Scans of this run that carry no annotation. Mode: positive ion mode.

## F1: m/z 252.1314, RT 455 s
105.0111 / 48 | 110.0857 / 65 | 114.0010 / 68 | 125.1175 / 57 | 135.9583 / 49 | 136.0808 / 288 | 137.0790 / 112 | 138.0857 / 73 | 142.1038 / 52 | 155.0905 / 65 | 167.1342 / 52 | 174.0911 / 45 | 175.9780 / 62 | 178.0798 / 68 | 194.1536 / 101 | 195.1405 / 1000 | 196.1526 / 114 | 205.0627 / 48 | 242.0855 / 54

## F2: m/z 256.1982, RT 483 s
98.0744 / 217 | 99.1087 / 75 | 112.1053 / 65 | 124.1286 / 66 | 127.1029 / 103 | 130.9346 / 63 | 143.1426 / 75 | 152.1255 / 155 | 155.1053 / 62 | 156.1087 / 54 | 168.1461 / 73 | 169.1568 / 947 | 170.1551 / 55 | 184.9781 / 84 | 196.1435 / 95 | 197.1572 / 1000 | 198.1606 / 144 | 222.1506 / 112 | 239.1962 / 70 | 240.1286 / 87 | 240.1891 / 57 | 248.1560 / 70

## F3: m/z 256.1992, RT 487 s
98.0746 / 141 | 99.0758 / 25 | 99.1072 / 64 | 112.0542 / 26 | 124.1272 / 36 | 127.1016 / 69 | 152.1258 / 101 | 153.1324 / 40 | 158.1106 / 27 | 168.1715 / 28 | 169.1563 / 507 | 170.1574 / 49 | 175.1380 / 23 | 192.8079 / 25 | 195.1372 / 31 | 197.1573 / 1000 | 198.1602 / 128 | 204.1055 / 22 | 211.1763 / 26 | 239.1747 / 25 | 239.2051 / 25 | 252.1735 / 24

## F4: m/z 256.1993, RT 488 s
98.0737 / 82 | 99.1038 / 32 | 110.0818 / 39 | 124.1304 / 76 | 125.0876 / 22 | 127.1045 / 92 | 136.0991 / 24 | 139.1079 / 22 | 151.1452 / 31 | 152.1275 / 81 | 168.1743 / 53 | 169.1569 / 579 | 170.1601 / 49 | 180.1319 / 32 | 197.1564 / 1000 | 198.1613 / 96 | 199.1600 / 22 | 219.9662 / 22 | 226.1534 / 22 | 226.2306 / 25 | 239.1797 / 46 | 240.1850 / 24

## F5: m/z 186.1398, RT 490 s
95.0015 / 121 | 113.0158 / 1000 | 115.1052 / 49 | 116.0850 / 70 | 125.0854 / 71 | 126.1463 / 54 | 157.1357 / 53 | 169.0546 / 56 | 175.1412 / 90

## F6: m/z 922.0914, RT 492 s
127.0544 / 220 | 152.0799 / 575 | 300.1595 / 230 | 527.3277 / 228 | 565.3860 / 197 | 568.3619 / 302 | 872.5286 / 197 | 883.5190 / 249 | 888.5236 / 348 | 900.5150 / 236 | 901.5432 / 254 | 902.5411 / 265 | 903.5497 / 355 | 904.5374 / 206 | 905.5214 / 212 | 906.5372 / 293 | 906.5917 / 291 | 908.5250 / 227 | 918.5397 / 722 | 919.5502 / 738 | 920.0817 / 200 | 920.5610 / 1000

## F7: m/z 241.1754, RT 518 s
95.0739 / 65 | 109.0905 / 165 | 116.0876 / 27 | 129.0832 / 34 | 134.1145 / 172 | 135.1140 / 30 | 139.0601 / 30 | 141.0854 / 175 | 151.1103 / 43 | 151.1429 / 517 | 152.1440 / 43 | 155.1037 / 106 | 165.1168 / 86 | 167.1880 / 27 | 175.1523 / 41 | 177.0899 / 27 | 181.1180 / 55 | 195.1790 / 34 | 196.1844 / 31 | 197.1575 / 1000 | 220.1254 / 34 | 221.1634 / 52

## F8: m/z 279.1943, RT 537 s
103.0682 / 205 | 118.0793 / 64 | 120.0966 / 1000 | 121.1051 / 60 | 129.0868 / 31 | 132.0720 / 32 | 146.0867 / 27 | 155.1045 / 40 | 155.1467 / 27 | 162.0817 / 30 | 168.1025 / 70 | 169.1027 / 53 | 171.1005 / 27 | 185.1331 / 295 | 186.1416 / 57 | 199.0883 / 27 | 231.1466 / 342 | 231.2530 / 27 | 232.1497 / 95 | 235.1469 / 44 | 239.0909 / 30 | 277.1584 / 41

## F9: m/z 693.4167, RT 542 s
127.1037 / 43 | 136.0820 / 466 | 155.1046 / 114 | 156.1003 / 40 | 169.1587 / 198 | 197.1553 / 81 | 226.1896 / 105 | 244.1678 / 45 | 254.1870 / 68 | 266.1534 / 106 | 272.1998 / 162 | 329.2305 / 181 | 330.2328 / 43 | 337.2368 / 258 | 338.2434 / 43 | 348.1205 / 1000 | 349.1211 / 119 | 365.2357 / 145 | 422.2646 / 197 | 423.2643 / 52 | 519.3290 / 56 | 525.3768 / 41

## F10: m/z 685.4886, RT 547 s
136.0824 / 88 | 183.1755 / 703 | 211.1752 / 1000 | 212.1783 / 135 | 217.1654 / 424 | 218.1706 / 79 | 231.2036 / 250 | 245.1640 / 726 | 246.1679 / 71 | 296.2776 / 71 | 324.2766 / 423 | 325.2797 / 90 | 342.2323 / 290 | 348.1217 / 96 | 358.2681 / 102 | 441.3719 / 581 | 442.3777 / 175 | 455.3291 / 207 | 456.3328 / 86 | 568.4288 / 135 | 569.4338 / 78 | 588.4603 / 105

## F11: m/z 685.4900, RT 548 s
136.0809 / 271 | 183.1763 / 983 | 211.1750 / 1000 | 212.1779 / 122 | 217.1640 / 366 | 227.2107 / 100 | 229.1892 / 108 | 231.2044 / 317 | 245.1653 / 700 | 246.1667 / 166 | 296.2772 / 85 | 324.2786 / 437 | 325.2800 / 130 | 342.2301 / 209 | 348.1223 / 903 | 349.1304 / 96 | 358.2663 / 107 | 441.3741 / 917 | 442.3890 / 151 | 455.3326 / 214 | 540.4285 / 85 | 568.4340 / 128

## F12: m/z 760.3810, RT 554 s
183.1737 / 40 | 185.1208 / 39 | 203.1325 / 1000 | 204.1340 / 80 | 213.1180 / 869 | 214.1221 / 63 | 229.1877 / 64 | 230.1526 / 47 | 238.1510 / 39 | 247.1458 / 93 | 256.1652 / 62 | 274.1811 / 80 | 284.1677 / 415 | 285.1670 / 70 | 335.2211 / 36 | 348.1237 / 104 | 486.2939 / 176 | 487.2556 / 364 | 488.2640 / 139 | 518.3274 / 52 | 558.3021 / 163 | 559.3023 / 64

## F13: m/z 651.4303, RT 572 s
136.0978 / 47 | 183.1746 / 166 | 195.1433 / 103 | 211.1749 / 187 | 229.1876 / 72 | 280.2412 / 212 | 308.2447 / 146 | 309.2472 / 48 | 312.2369 / 43 | 322.2243 / 302 | 323.2279 / 90 | 326.2565 / 61 | 330.2524 / 226 | 331.2596 / 70 | 348.1161 / 54 | 392.2740 / 72 | 409.3040 / 106 | 419.2850 / 46 | 427.3182 / 1000 | 428.3205 / 268 | 429.3178 / 83 | 649.3801 / 56

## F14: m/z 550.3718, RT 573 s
98.0741 / 38 | 126.0738 / 70 | 130.0814 / 44 | 132.1230 / 42 | 136.0959 / 75 | 173.1283 / 38 | 183.1773 / 217 | 184.1829 / 57 | 195.1393 / 43 | 197.1554 / 147 | 209.1223 / 39 | 211.1736 / 134 | 220.1276 / 39 | 229.1890 / 1000 | 230.1949 / 118 | 239.1761 / 132 | 293.1944 / 63 | 322.2232 / 196 | 323.2278 / 87 | 326.2559 / 874 | 327.2610 / 203 | 471.2902 / 39

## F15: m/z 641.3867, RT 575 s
120.0975 / 506 | 183.1755 / 1000 | 184.1784 / 247 | 189.1494 / 125 | 209.1253 / 189 | 211.1781 / 269 | 217.1638 / 108 | 229.1877 / 152 | 245.1626 / 95 | 286.2200 / 645 | 287.2211 / 109 | 328.2156 / 100 | 330.2679 / 423 | 331.2651 / 135 | 356.2119 / 134 | 425.2852 / 144 | 426.2787 / 104 | 433.3097 / 192 | 453.2823 / 123 | 538.3809 / 237 | 539.3840 / 109 | 566.3809 / 98

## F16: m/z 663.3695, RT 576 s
189.1158 / 600 | 213.1878 / 968 | 216.1269 / 600 | 217.1249 / 768 | 243.0832 / 609 | 245.1510 / 650 | 252.1740 / 586 | 279.1681 / 1000 | 295.2165 / 618 | 297.1570 / 986 | 340.1677 / 804 | 361.2010 / 750 | 364.2451 / 591 | 396.2168 / 877 | 455.2868 / 609 | 523.5643 / 745 | 560.3520 / 841 | 562.3831 / 809 | 606.3881 / 968 | 618.3672 / 604 | 622.1183 / 850 | 661.4216 / 877

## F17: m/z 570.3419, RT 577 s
126.0743 / 31 | 167.1420 / 21 | 183.1401 / 46 | 195.1412 / 42 | 211.1388 / 28 | 225.1585 / 37 | 263.1780 / 1000 | 264.1810 / 144 | 308.2052 / 48 | 314.2347 / 33 | 360.2444 / 861 | 361.2488 / 189 | 362.2408 / 24

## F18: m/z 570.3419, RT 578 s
97.0436 / 32 | 98.0763 / 22 | 120.0972 / 34 | 126.0725 / 45 | 136.0817 / 80 | 167.1419 / 32 | 183.1372 / 82 | 195.1418 / 95 | 211.1399 / 40 | 213.1167 / 20 | 217.1656 / 40 | 225.1572 / 65 | 230.1483 / 36 | 247.1463 / 29 | 263.1789 / 1000 | 264.1811 / 156 | 308.2084 / 38 | 309.2089 / 24 | 314.2260 / 22 | 360.2449 / 961 | 361.2491 / 255 | 362.2473 / 20

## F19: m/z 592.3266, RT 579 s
130.0694 / 92 | 174.1575 / 84 | 175.1015 / 96 | 199.1312 / 91 | 217.1178 / 82 | 231.1144 / 117 | 256.1619 / 103 | 258.1547 / 99 | 273.3109 / 102 | 292.1744 / 98 | 340.2045 / 93 | 348.1988 / 140 | 362.1861 / 108 | 374.2217 / 84 | 382.2378 / 96 | 383.2339 / 87 | 445.2726 / 1000 | 446.2949 / 135 | 447.2794 / 91 | 448.7656 / 84 | 461.1276 / 187 | 590.3328 / 85

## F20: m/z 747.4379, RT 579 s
136.0928 / 104 | 211.1735 / 71 | 229.1933 / 103 | 233.1626 / 1000 | 234.1675 / 171 | 235.1406 / 65 | 245.1304 / 91 | 261.1615 / 570 | 262.1670 / 129 | 279.1736 / 114 | 326.2337 / 62 | 341.2374 / 72 | 359.1696 / 64 | 372.2471 / 98 | 376.2433 / 303 | 392.2775 / 109 | 398.1690 / 59 | 409.2762 / 83 | 461.2828 / 57 | 469.3114 / 221 | 606.3707 / 70 | 632.3926 / 62

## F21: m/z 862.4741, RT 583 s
166.1101 / 111 | 169.1576 / 211 | 181.1232 / 46 | 197.1584 / 139 | 209.1245 / 55 | 263.1768 / 1000 | 264.1810 / 102 | 298.2177 / 69 | 326.2181 / 654 | 327.2199 / 112 | 372.2126 / 274 | 373.2138 / 127 | 374.2244 / 51 | 392.2395 / 75 | 443.2926 / 191 | 471.2959 / 275 | 472.2957 / 76 | 572.3585 / 63 | 588.3892 / 140 | 589.3884 / 57 | 600.3575 / 166 | 601.3636 / 66

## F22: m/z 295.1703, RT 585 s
103.0703 / 62 | 104.0732 / 35 | 111.0622 / 27 | 113.0504 / 166 | 119.9562 / 33 | 120.0975 / 1000 | 130.0843 / 137 | 131.0917 / 80 | 132.0935 / 53 | 144.1055 / 26 | 148.0995 / 27 | 150.1220 / 32 | 158.0791 / 44 | 162.1109 / 35 | 168.0493 / 27 | 204.1178 / 27 | 205.1284 / 70 | 220.1356 / 26 | 222.1595 / 388 | 223.1625 / 107 | 232.1021 / 26 | 267.1859 / 29

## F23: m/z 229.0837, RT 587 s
105.0152 / 26 | 106.0825 / 21 | 108.0603 / 175 | 125.0885 / 48 | 131.0297 / 21 | 138.0580 / 23 | 158.0500 / 210 | 159.0553 / 48 | 184.0685 / 57 | 186.0857 / 31 | 187.0854 / 20 | 212.0690 / 1000 | 213.0725 / 154 | 214.0567 / 24

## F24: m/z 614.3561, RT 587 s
102.0689 / 235 | 126.0717 / 94 | 130.0706 / 138 | 132.1242 / 104 | 173.1212 / 87 | 174.1154 / 78 | 197.1568 / 1000 | 198.1588 / 109 | 213.1182 / 145 | 225.1565 / 312 | 231.1332 / 180 | 241.1172 / 389 | 242.1231 / 103 | 243.1728 / 206 | 250.1182 / 76 | 259.1298 / 244 | 263.1758 / 195 | 308.2023 / 113 | 326.1900 / 90 | 330.1906 / 97 | 354.2142 / 358 | 372.2352 / 115

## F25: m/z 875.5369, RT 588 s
136.0810 / 1000 | 168.0907 / 399 | 171.1022 / 307 | 183.1448 / 260 | 195.1034 / 281 | 237.1080 / 264 | 241.1406 / 249 | 246.1190 / 234 | 257.0971 / 236 | 258.1420 / 270 | 324.1862 / 251 | 339.1672 / 290 | 455.2110 / 251 | 508.3292 / 245 | 517.2494 / 272 | 543.3715 / 367 | 574.2241 / 322 | 603.3356 / 272 | 610.3746 / 227 | 629.4177 / 234 | 637.3998 / 258 | 777.5457 / 361

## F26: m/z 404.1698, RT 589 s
100.1033 / 78 | 132.0910 / 58 | 136.0815 / 1000 | 137.0178 / 77 | 137.0841 / 193 | 143.1440 / 58 | 146.1029 / 63 | 165.0200 / 68 | 195.1254 / 57 | 196.0174 / 60 | 198.1023 / 83 | 211.1837 / 69 | 213.0491 / 138 | 229.1538 / 66 | 233.1911 / 58 | 236.1291 / 61 | 244.1378 / 64 | 267.7087 / 57 | 277.1082 / 74 | 307.1828 / 57 | 335.6974 / 60 | 362.2202 / 63

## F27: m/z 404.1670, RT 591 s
98.0685 / 42 | 119.0527 / 46 | 120.0995 / 47 | 125.1259 / 41 | 127.0473 / 44 | 136.0824 / 1000 | 137.0861 / 109 | 148.0850 / 41 | 155.1284 / 42 | 156.0353 / 47 | 162.1192 / 46 | 165.0193 / 52 | 168.0969 / 57 | 178.0591 / 54 | 185.1007 / 46 | 195.1400 / 61 | 213.0471 / 143 | 215.0516 / 58 | 246.1878 / 66 | 269.1151 / 62 | 293.1982 / 109 | 310.1920 / 44

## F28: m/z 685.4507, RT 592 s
136.0946 / 295 | 148.0832 / 293 | 187.1308 / 303 | 197.1630 / 300 | 199.1054 / 261 | 211.1406 / 346 | 212.1256 / 228 | 229.1900 / 343 | 244.1689 / 260 | 327.1773 / 484 | 354.2178 / 379 | 360.2508 / 326 | 397.2428 / 230 | 426.2748 / 241 | 475.3211 / 233 | 572.3873 / 679 | 573.3975 / 318 | 622.1227 / 1000 | 623.1472 / 263 | 682.3297 / 226 | 683.4053 / 338 | 683.4952 / 386

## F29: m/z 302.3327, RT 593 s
112.0945 / 814 | 142.1097 / 600 | 148.1148 / 450 | 155.1425 / 423 | 164.1026 / 782 | 180.0934 / 523 | 181.1376 / 441 | 187.1321 / 527 | 192.1015 / 1000 | 223.1121 / 527 | 230.0806 / 441 | 237.1240 / 441 | 245.1617 / 555 | 245.9965 / 418 | 249.1783 / 441 | 259.1884 / 445 | 265.2155 / 432 | 283.1512 / 418 | 283.2098 / 455 | 284.3396 / 518 | 287.1076 / 523 | 288.1384 / 414

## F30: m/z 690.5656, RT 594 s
95.1009 / 124 | 109.1186 / 114 | 138.0707 / 70 | 194.1216 / 63 | 197.1267 / 76 | 237.2608 / 147 | 239.2728 / 92 | 244.1678 / 91 | 245.1029 / 84 | 286.1712 / 105 | 329.1834 / 94 | 349.2292 / 67 | 358.2187 / 65 | 385.2363 / 78 | 386.2300 / 67 | 399.1890 / 79 | 465.3042 / 63 | 542.3348 / 67 | 549.5670 / 1000 | 550.5735 / 439 | 551.5774 / 115 | 646.8242 / 69

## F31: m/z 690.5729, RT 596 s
99.0931 / 57 | 100.1058 / 50 | 123.1337 / 104 | 136.0793 / 64 | 143.1509 / 50 | 147.0997 / 62 | 179.1085 / 49 | 237.2604 / 100 | 239.2733 / 91 | 245.1177 / 53 | 263.1500 / 58 | 280.3026 / 101 | 313.1465 / 69 | 313.3145 / 64 | 340.2045 / 50 | 367.2446 / 64 | 370.1485 / 51 | 377.2029 / 70 | 549.5701 / 1000 | 550.5767 / 568 | 559.3464 / 59 | 621.8383 / 51

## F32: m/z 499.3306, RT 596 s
116.0756 / 539 | 120.0981 / 714 | 135.0253 / 544 | 137.0882 / 632 | 140.1649 / 588 | 142.1072 / 1000 | 145.0851 / 599 | 153.0826 / 539 | 180.1299 / 555 | 185.1162 / 539 | 186.1354 / 665 | 194.1178 / 621 | 198.1623 / 561 | 202.1591 / 539 | 222.1492 / 583 | 315.1245 / 561 | 322.1918 / 616 | 332.1512 / 714 | 350.2487 / 621 | 410.2687 / 819 | 427.6572 / 627 | 479.8208 / 528

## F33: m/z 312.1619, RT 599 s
95.0664 / 72 | 119.0678 / 70 | 129.0887 / 123 | 143.1130 / 73 | 144.0989 / 74 | 146.0634 / 67 | 156.1030 / 291 | 157.1121 / 70 | 170.1168 / 69 | 188.0968 / 198 | 194.1257 / 201 | 195.1304 / 73 | 199.1202 / 78 | 214.1222 / 89 | 222.1272 / 87 | 223.1176 / 75 | 241.1306 / 111 | 266.1662 / 123 | 268.1916 / 80 | 295.1507 / 1000 | 296.1621 / 396 | 297.1552 / 81

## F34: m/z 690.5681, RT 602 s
109.1167 / 35 | 111.0939 / 36 | 121.1220 / 73 | 135.1349 / 57 | 191.0887 / 54 | 207.1395 / 46 | 226.1448 / 37 | 237.2569 / 100 | 238.2577 / 36 | 243.0854 / 34 | 280.3008 / 69 | 311.3036 / 49 | 312.3142 / 37 | 313.3147 / 50 | 326.2809 / 39 | 330.1082 / 48 | 344.2159 / 42 | 547.5486 / 37 | 549.5696 / 1000 | 550.5704 / 337 | 551.5748 / 70 | 626.4691 / 34

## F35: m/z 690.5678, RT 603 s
97.1165 / 41 | 109.1239 / 40 | 111.1320 / 33 | 121.1203 / 50 | 123.1329 / 35 | 136.0945 / 37 | 149.1555 / 35 | 170.0897 / 37 | 219.2471 / 48 | 237.2599 / 49 | 239.2732 / 71 | 250.1436 / 32 | 268.0726 / 44 | 311.3017 / 86 | 314.1516 / 36 | 330.1182 / 73 | 361.1721 / 49 | 363.1231 / 37 | 549.5671 / 1000 | 550.5676 / 403 | 551.5876 / 107 | 587.3654 / 50

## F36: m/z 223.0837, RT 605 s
97.0276 / 446 | 107.0652 / 671 | 112.0579 / 450 | 119.0735 / 450 | 129.0196 / 420 | 146.1157 / 316 | 149.0484 / 446 | 151.0450 / 450 | 162.1062 / 359 | 162.9957 / 320 | 169.0563 / 407 | 176.0953 / 381 | 179.1002 / 472 | 179.1476 / 307 | 181.0065 / 316 | 181.1382 / 320 | 183.9320 / 476 | 189.0434 / 303 | 191.0278 / 1000 | 207.0557 / 810 | 209.0467 / 918 | 210.0509 / 303

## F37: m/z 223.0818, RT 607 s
103.0695 / 291 | 111.0730 / 237 | 120.0968 / 174 | 132.0646 / 191 | 135.1116 / 308 | 136.1066 / 218 | 147.1149 / 240 | 150.1256 / 198 | 152.0964 / 245 | 176.0925 / 237 | 181.1463 / 174 | 191.0357 / 284 | 194.1272 / 200 | 197.0112 / 232 | 207.0614 / 1000 | 209.0501 / 482 | 211.0425 / 311

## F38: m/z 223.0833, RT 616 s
95.0747 / 151 | 110.0759 / 166 | 117.0318 / 185 | 126.0569 / 146 | 131.0950 / 126 | 137.0868 / 141 | 138.0953 / 142 | 147.0328 / 163 | 148.1375 / 134 | 151.1106 / 125 | 155.0401 / 190 | 161.1631 / 132 | 181.1562 / 195 | 185.1339 / 131 | 191.0292 / 764 | 193.0259 / 159 | 196.1125 / 138 | 197.0049 / 125 | 207.0642 / 803 | 208.0690 / 212 | 209.0423 / 1000 | 211.0423 / 176

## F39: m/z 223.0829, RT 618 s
129.0869 / 116 | 133.0318 / 237 | 135.1364 / 157 | 150.1034 / 181 | 165.0052 / 118 | 165.9982 / 130 | 169.0591 / 145 | 176.0966 / 182 | 179.1449 / 224 | 180.1522 / 155 | 183.0198 / 121 | 187.1410 / 150 | 191.0250 / 344 | 192.0456 / 205 | 193.0279 / 218 | 196.1069 / 127 | 206.1234 / 124 | 207.0612 / 1000 | 208.0582 / 347 | 209.0430 / 578 | 210.0431 / 117 | 219.1193 / 136

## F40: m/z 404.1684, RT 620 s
115.0551 / 135 | 132.0091 / 63 | 136.0808 / 1000 | 137.0112 / 63 | 137.0871 / 135 | 153.0201 / 86 | 156.0946 / 67 | 165.0196 / 80 | 171.0347 / 72 | 174.0175 / 68 | 177.0756 / 63 | 195.1733 / 99 | 199.0997 / 96 | 211.1351 / 73 | 213.0478 / 136 | 213.1585 / 67 | 230.0975 / 82 | 283.3040 / 85 | 319.2668 / 69 | 320.1977 / 66 | 327.2032 / 67 | 386.2629 / 75

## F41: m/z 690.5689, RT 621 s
95.0988 / 36 | 97.1169 / 22 | 107.1032 / 28 | 109.1137 / 31 | 121.1198 / 33 | 123.1377 / 33 | 135.1348 / 20 | 219.2381 / 30 | 237.2582 / 102 | 238.2578 / 38 | 239.2732 / 87 | 280.3056 / 83 | 282.3213 / 30 | 311.3045 / 44 | 313.3177 / 41 | 314.3172 / 23 | 549.5705 / 1000 | 550.5729 / 504 | 551.5820 / 92

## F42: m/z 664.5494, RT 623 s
137.0748 / 105 | 183.1797 / 135 | 211.2387 / 114 | 229.1862 / 105 | 243.1877 / 94 | 251.0353 / 103 | 254.2796 / 116 | 307.2766 / 95 | 313.3121 / 102 | 330.1102 / 211 | 337.1459 / 119 | 337.2880 / 186 | 341.1607 / 111 | 344.2377 / 95 | 347.2766 / 144 | 355.3003 / 129 | 383.2222 / 113 | 405.2555 / 103 | 523.5435 / 1000 | 524.5475 / 402 | 622.1243 / 360 | 662.4619 / 113

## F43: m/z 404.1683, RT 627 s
112.0920 / 82 | 127.0359 / 102 | 136.0818 / 1000 | 136.1363 / 74 | 137.1602 / 100 | 154.1403 / 84 | 160.1027 / 108 | 180.1250 / 76 | 185.1189 / 70 | 187.0819 / 139 | 202.1545 / 78 | 213.0474 / 163 | 215.1584 / 94 | 219.1951 / 77 | 247.1421 / 96 | 257.2010 / 80 | 258.1059 / 71 | 266.1188 / 81 | 275.1746 / 96 | 283.0729 / 88 | 306.7874 / 71 | 361.2281 / 104

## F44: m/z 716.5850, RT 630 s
95.0970 / 80 | 120.9838 / 78 | 164.0295 / 89 | 191.2090 / 55 | 237.2562 / 54 | 265.2880 / 150 | 274.2206 / 52 | 281.3056 / 69 | 309.1598 / 95 | 325.3228 / 60 | 339.3432 / 68 | 355.1773 / 65 | 374.1325 / 66 | 378.1383 / 52 | 393.2208 / 63 | 423.3963 / 53 | 426.1335 / 78 | 511.2949 / 90 | 575.5868 / 1000 | 576.5880 / 312 | 577.6067 / 594 | 578.6171 / 197

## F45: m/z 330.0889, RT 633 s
98.9984 / 125 | 136.0821 / 1000 | 137.0695 / 113 | 137.0886 / 108 | 139.1332 / 52 | 145.1220 / 48 | 149.0835 / 136 | 155.1652 / 48 | 158.1183 / 47 | 159.0470 / 53 | 170.0787 / 54 | 170.1492 / 47 | 180.0876 / 51 | 208.1174 / 52 | 209.1506 / 67 | 214.1197 / 51 | 218.9095 / 61 | 230.1945 / 62 | 244.1065 / 49 | 254.1599 / 65 | 258.1085 / 49 | 269.1913 / 56

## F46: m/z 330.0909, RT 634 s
95.0606 / 47 | 96.1052 / 64 | 98.9999 / 131 | 123.1388 / 54 | 133.0522 / 52 | 136.0815 / 1000 | 137.0217 / 48 | 137.0825 / 141 | 149.0846 / 114 | 163.1045 / 50 | 168.1190 / 45 | 168.1635 / 46 | 179.1315 / 49 | 189.1154 / 44 | 202.1103 / 80 | 205.1557 / 45 | 209.1566 / 66 | 210.1515 / 57 | 219.0562 / 61 | 222.1555 / 46 | 287.1199 / 62 | 292.2502 / 53

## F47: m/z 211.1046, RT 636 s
95.0723 / 78 | 105.0832 / 85 | 109.1192 / 77 | 111.0998 / 82 | 122.1138 / 79 | 126.1090 / 88 | 136.1446 / 93 | 140.0848 / 84 | 149.1521 / 79 | 153.1114 / 91 | 154.1063 / 91 | 155.1289 / 128 | 155.1705 / 66 | 167.0833 / 172 | 169.1023 / 920 | 170.1030 / 245 | 183.0806 / 98 | 185.0973 / 76 | 192.0962 / 108 | 193.1016 / 1000 | 193.1482 / 147 | 194.1092 / 216

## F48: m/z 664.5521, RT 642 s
95.1000 / 50 | 103.1368 / 45 | 165.0777 / 52 | 187.1351 / 52 | 211.2383 / 120 | 235.1249 / 53 | 239.2687 / 69 | 247.2630 / 41 | 254.2819 / 63 | 282.3239 / 46 | 286.2857 / 94 | 313.3257 / 67 | 318.1894 / 44 | 330.1179 / 45 | 331.2030 / 41 | 335.2706 / 58 | 337.1491 / 53 | 339.2375 / 63 | 353.2734 / 42 | 523.5483 / 1000 | 524.5482 / 258 | 622.1359 / 61

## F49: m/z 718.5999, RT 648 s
95.1048 / 48 | 121.1190 / 54 | 135.1393 / 61 | 149.1544 / 50 | 155.0278 / 37 | 163.1709 / 54 | 183.1725 / 34 | 206.2261 / 34 | 219.2416 / 44 | 265.2949 / 154 | 266.3000 / 55 | 267.1867 / 45 | 308.3418 / 101 | 315.1826 / 40 | 428.2272 / 35 | 437.2592 / 43 | 523.1530 / 45 | 575.5884 / 1000 | 576.5959 / 412 | 577.6046 / 920 | 578.6050 / 188 | 579.6101 / 96

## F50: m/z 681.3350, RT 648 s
150.9812 / 229 | 159.1165 / 242 | 171.1033 / 229 | 287.1955 / 222 | 315.1842 / 307 | 351.2759 / 247 | 366.1092 / 238 | 367.2864 / 244 | 369.2009 / 331 | 438.2536 / 407 | 455.2833 / 258 | 537.5604 / 493 | 538.5625 / 276 | 545.3422 / 255 | 591.3693 / 1000 | 592.3658 / 589 | 622.1267 / 227 | 622.4259 / 258 | 677.5444 / 242 | 678.5397 / 318 | 679.3799 / 384 | 679.5637 / 876

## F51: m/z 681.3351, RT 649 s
173.0144 / 205 | 225.2623 / 258 | 269.1345 / 203 | 335.2740 / 202 | 337.1978 / 255 | 367.1839 / 186 | 367.2395 / 349 | 369.2106 / 221 | 419.2669 / 221 | 423.0855 / 183 | 525.3025 / 191 | 537.5801 / 374 | 538.5568 / 210 | 539.5617 / 234 | 547.3936 / 183 | 591.3695 / 1000 | 592.3572 / 191 | 622.1440 / 205 | 635.3528 / 460 | 678.4756 / 296 | 678.5475 / 244 | 679.5696 / 397

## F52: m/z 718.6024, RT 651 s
95.0663 / 31 | 95.1000 / 80 | 109.1142 / 33 | 123.1338 / 82 | 135.1387 / 60 | 171.0860 / 34 | 215.9865 / 35 | 237.2537 / 70 | 247.2745 / 38 | 266.3005 / 30 | 303.1395 / 39 | 308.3366 / 78 | 311.3006 / 37 | 315.1750 / 31 | 339.3451 / 53 | 370.1917 / 37 | 440.2925 / 30 | 575.5889 / 846 | 576.5965 / 480 | 577.6026 / 1000 | 578.6088 / 346 | 579.6130 / 49

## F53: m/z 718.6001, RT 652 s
95.0985 / 69 | 97.1160 / 41 | 109.1142 / 42 | 121.1182 / 56 | 123.1334 / 32 | 149.1504 / 52 | 237.2613 / 71 | 239.2683 / 48 | 247.2781 / 38 | 265.2947 / 63 | 280.3042 / 76 | 281.2979 / 41 | 308.3406 / 41 | 311.3072 / 43 | 313.3280 / 49 | 339.3467 / 63 | 379.1476 / 32 | 575.5896 / 1000 | 576.5906 / 341 | 577.6026 / 995 | 578.6071 / 305 | 579.6202 / 53

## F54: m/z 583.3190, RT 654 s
115.0910 / 673 | 142.0971 / 525 | 148.0780 / 415 | 152.1304 / 461 | 166.1107 / 853 | 176.0824 / 420 | 182.1090 / 475 | 229.1882 / 525 | 235.1748 / 470 | 237.1516 / 521 | 250.1643 / 562 | 252.2248 / 447 | 262.1501 / 447 | 287.1853 / 415 | 292.2239 / 466 | 321.2793 / 420 | 325.1860 / 433 | 402.0684 / 549 | 515.3803 / 438 | 537.3304 / 415 | 537.3591 / 433 | 558.0969 / 1000

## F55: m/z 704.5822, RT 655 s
109.1180 / 71 | 146.1167 / 69 | 163.1317 / 75 | 195.1282 / 75 | 198.1108 / 84 | 239.2733 / 137 | 240.2789 / 102 | 337.2888 / 107 | 361.3782 / 98 | 369.2807 / 70 | 387.2137 / 81 | 388.2004 / 89 | 529.2216 / 79 | 561.5718 / 103 | 563.5854 / 1000 | 564.5934 / 319 | 564.6496 / 88 | 565.5618 / 109 | 565.6053 / 134 | 566.6497 / 69 | 600.3494 / 69 | 702.4413 / 89

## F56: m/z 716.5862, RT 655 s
97.1138 / 62 | 109.1158 / 43 | 111.1354 / 38 | 125.1531 / 42 | 135.1352 / 69 | 149.1534 / 48 | 151.1682 / 43 | 163.1672 / 52 | 164.0322 / 82 | 165.1929 / 49 | 216.0966 / 41 | 237.2531 / 76 | 265.2993 / 94 | 280.3037 / 72 | 297.1624 / 46 | 308.3404 / 123 | 339.3397 / 43 | 550.5591 / 69 | 575.5927 / 1000 | 576.5978 / 321 | 577.6040 / 880 | 578.6076 / 263

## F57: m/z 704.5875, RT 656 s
111.1308 / 64 | 124.1007 / 85 | 149.1559 / 66 | 160.1055 / 65 | 197.1600 / 71 | 215.0170 / 66 | 239.2742 / 67 | 253.2872 / 78 | 259.1580 / 118 | 285.1699 / 75 | 303.2370 / 68 | 327.1846 / 70 | 347.2158 / 77 | 348.1715 / 70 | 391.2881 / 64 | 441.1177 / 67 | 561.5636 / 68 | 562.5668 / 100 | 563.5891 / 1000 | 564.5905 / 329 | 565.6002 / 287 | 566.5737 / 92

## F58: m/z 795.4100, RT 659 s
209.1103 / 569 | 216.1310 / 472 | 227.1319 / 508 | 247.1754 / 451 | 275.1055 / 548 | 322.2105 / 554 | 323.2452 / 467 | 345.2234 / 512 | 357.1944 / 610 | 382.2146 / 538 | 425.2589 / 502 | 435.2818 / 467 | 438.2829 / 948 | 442.2350 / 533 | 451.2483 / 528 | 481.2491 / 472 | 520.2602 / 548 | 522.3234 / 512 | 705.4523 / 1000 | 749.4539 / 682 | 750.4566 / 677 | 754.4003 / 508

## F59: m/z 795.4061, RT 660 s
167.1257 / 609 | 173.1057 / 556 | 208.0897 / 609 | 232.1687 / 602 | 237.1016 / 550 | 270.1687 / 690 | 290.0722 / 602 | 325.1519 / 690 | 393.2678 / 597 | 398.1463 / 796 | 409.2792 / 585 | 437.2547 / 772 | 461.2244 / 573 | 483.3061 / 573 | 533.3799 / 573 | 547.2708 / 597 | 660.4430 / 626 | 689.2531 / 632 | 705.4836 / 579 | 706.4473 / 807 | 749.4358 / 1000 | 749.4825 / 562

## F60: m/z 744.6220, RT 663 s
115.0889 / 61 | 197.1278 / 61 | 219.1286 / 64 | 227.0968 / 98 | 240.0986 / 66 | 284.1241 / 70 | 299.1598 / 76 | 308.3439 / 65 | 323.1689 / 74 | 339.1220 / 63 | 339.3289 / 103 | 369.2321 / 65 | 383.1140 / 67 | 401.2331 / 63 | 419.2290 / 59 | 567.4225 / 75 | 583.3176 / 61 | 603.6240 / 1000 | 604.6314 / 340 | 623.3739 / 65 | 741.4286 / 78 | 744.6132 / 72

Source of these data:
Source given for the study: Colostethus panamansis
Instrument: maXis
Setting: dorsal skin
Extract: ethyl acetate
Medium: R2A broth
Title: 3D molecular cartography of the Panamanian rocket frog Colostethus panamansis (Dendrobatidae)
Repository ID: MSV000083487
